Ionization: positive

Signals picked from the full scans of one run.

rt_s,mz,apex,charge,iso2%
1066,656.600,4.6e1,-,-
1066,665.673,4.5e1,-,-
1066,1222.743,3.9e1,-,-
1066,677.652,3.9e1,-,-
1066,575.527,3.3e1,-,-
1066,525.510,3.1e1,-,-
1066,742.697,2.9e1,-,-
1066,532.472,2.6e1,-,-
1066,699.629,2.5e1,-,-
1067,617.564,5.2e1,-,-
1067,524.515,4.4e1,-,-
1067,536.518,4.2e1,-,-
1067,273.168,4.1e1,-,-
1067,675.527,2.9e1,-,-
1067,831.590,1.4e1,-,-
1067,605.571,5.9e1,-,-
1067,623.621,5.2e1,-,-
1067,603.554,4.6e1,-,-
1067,663.647,4.2e1,-,-
1067,583.594,3.2e1,-,-
1067,510.498,3.1e1,-,-
1067,573.502,2.7e1,-,-
1067,508.474,2.4e1,-,-
1067,498.505,2.2e1,-,-
1068,611.623,4.2e1,-,-
1068,413.266,3.5e1,-,-
1068,702.678,5.1e1,-,-
1069,313.906,5.5e1,-,-
1070,137.967,5.9e1,-,-
1070,183.967,4.6e1,-,-
1070,358.809,5.9e1,-,-
1070,249.881,5.6e1,-,-
1070,138.974,4.8e1,-,-
1070,391.797,3.8e1,-,-
1070,403.808,2.7e1,-,-
1070,158.002,2.5e1,-,-
1071,169.977,6.1e1,-,-
1071,300.892,4.4e1,-,-
1071,225.904,3.4e1,-,-
1071,124.961,3.0e1,-,-
